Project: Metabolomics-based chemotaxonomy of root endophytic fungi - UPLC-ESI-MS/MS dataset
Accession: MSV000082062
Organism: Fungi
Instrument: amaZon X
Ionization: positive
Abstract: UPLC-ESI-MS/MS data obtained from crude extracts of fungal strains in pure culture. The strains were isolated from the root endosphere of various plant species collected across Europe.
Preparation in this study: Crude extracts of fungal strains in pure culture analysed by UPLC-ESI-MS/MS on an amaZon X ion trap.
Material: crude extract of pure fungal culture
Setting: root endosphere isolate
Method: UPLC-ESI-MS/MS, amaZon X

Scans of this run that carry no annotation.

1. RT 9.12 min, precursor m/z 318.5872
     peak_mz     Relative
     264.265            4
     265.210           11
     270.275            4
     271.306            3
     282.250           41
     283.255            9
     300.253          100
     301.265           20

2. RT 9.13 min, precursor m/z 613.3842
     peak_mz     Relative
     195.080           12
     223.053            6
     261.141            5
     303.163            7
     307.071            6
     309.138            7
     317.056            9
     319.052            8
     335.117           10
     345.112            8
     353.074           10
     363.085            7
     369.034            7
     379.107           10
     381.069            9
     397.092           17
     398.063            7
     407.048           15
     415.036           13
     425.055           61
     426.140           13
     443.089           46
     444.064           15
     538.149            5
     549.109            7
     553.298            7
     569.300           43
     570.274            5
     577.255            7
     585.143          100
     585.932            9
     586.193           21
     594.203           11
     595.196           58
     596.120           17
     597.277            6

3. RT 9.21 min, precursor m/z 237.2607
     peak_mz     Relative
     111.085           31
     123.032            3
     137.011            3
     167.094           85
     175.058            2
     181.081          100
     193.188            3
     194.017            3

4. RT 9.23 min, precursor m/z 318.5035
     peak_mz     Relative
     123.073            3
     159.116            3
     215.147            2
     219.073            3
     227.147            2
     243.079            6
     247.137            3
     253.175            2
     257.237            2
     264.220            4
     265.168           10
     270.253            4
     271.173            3
     275.037            3
     282.261           59
     283.311           14
     287.178            2
     289.226            4
     299.198           15
     300.277          100
     301.291           18

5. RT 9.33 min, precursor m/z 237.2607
     peak_mz     Relative
     111.051           41
     122.974            4
     133.055            3
     137.043            4
     147.020            5
     148.064            4
     151.100            4
     159.120           14
     167.055           68
     175.106            4
     176.107            2
     177.013            2
     179.092            7
     180.117            5
     181.116          100
     185.013            4
     189.099           12
     191.110            9
     193.069            7
     194.202            3
     203.088            6
     208.143            5
     217.181            6
     218.093            2
     219.218            4

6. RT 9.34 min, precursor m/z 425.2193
     peak_mz     Relative
     171.074           19
     175.121            8
     189.148           10
     191.105            8
     213.173            7
     229.106           15
     231.133           36
     263.133           11
     264.223           18
     265.168           16
     281.135           13
     282.177            9
     283.148           22
     285.150           13
     295.189            9
     307.113            8
     319.176           26
     323.195            8
     325.169            8
     337.176           10
     353.144           12
     361.268            7
     367.146            9
     378.284            9
     379.297           12
     381.143            7
     387.229            9
     389.267          100
     390.246           24
     395.262           19
     396.253           46
     405.231           53
     406.265           14
     407.257           81
     408.246           31
     423.156           14

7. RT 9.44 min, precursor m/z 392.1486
     peak_mz     Relative
     132.072            4
     142.065           12
     224.209            4
     301.196            6
     303.196            2
     304.241            6
     305.187            3
     313.114            3
     317.204            3
     329.229           37
     330.229            6
     346.245            5
     347.231          100
     348.217           16
     349.234            3
     354.252            3
     372.311           10
     373.238           31
     374.244           61
     375.260           17

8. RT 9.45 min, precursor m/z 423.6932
     peak_mz     Relative
     175.125           14
     189.001           16
     227.151           12
     229.095           16
     231.092           30
     235.141           14
     243.088           13
     263.131           13
     265.049           16
     267.256           19
     279.039           40
     281.082           16
     283.115           20
     285.130           12
     293.076           14
     301.113           13
     305.109           22
     319.151           15
     323.151           18
     325.168           15
     335.171           12
     348.127           35
     349.113           13
     353.195           54
     363.134           50
     367.166           28
     367.976           12
     377.237           26
     378.114           14
     379.209           67
     387.216           15
     395.276           17
     404.234           16
     405.266          100
     406.243           29
     407.154           75

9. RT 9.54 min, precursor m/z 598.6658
     peak_mz     Relative
     263.120           15
     264.107            3
     281.109           12
     282.253            9
     300.292            8
     318.260          100
     319.286           15
     553.219            2
     579.281            5
     580.186            3
     581.267            2

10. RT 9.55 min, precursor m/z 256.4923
     peak_mz     Relative
     123.082           26
     137.115            4
     153.053           11
     159.085            4
     163.185           20
     164.209           14
     171.022           12
     171.991            3
     179.209           20
     187.021            9
     196.178           16
     199.023            8
     210.874           16
     219.192           20
     228.022           13
     237.209          100
     238.152           11

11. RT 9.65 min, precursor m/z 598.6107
     peak_mz     Relative
     203.060            4
     221.175            3
     227.138            2
     245.092            4
     263.130           43
     264.114            8
     281.139            3
     282.293            4
     300.285            3
     318.277          100
     319.285           20
     320.356            3
     555.315            3
     564.168            3
     579.209           10
     580.219            4
     581.201            5

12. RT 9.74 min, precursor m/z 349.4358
     peak_mz     Relative
     121.130           11
     123.146            6
     129.028           13
     135.115            6
     137.169            5
     143.023            3
     147.114            6
     149.089            7
     159.072            4
     161.084            7
     163.171           30
     173.094            8
     175.106           19
     185.177            6
     189.101            6
     191.049           27
     203.136           10
     209.124           16
     217.123            3
     227.145           32
     228.180            4
     231.193            4
     257.178            5
     267.182            4
     277.186            4
     285.178           10
     295.164           19
     296.229            4
     301.216            7
     303.178           22
     313.202           85
     314.186           19
     314.305            4
     321.198           12
     331.193          100
     332.177           21
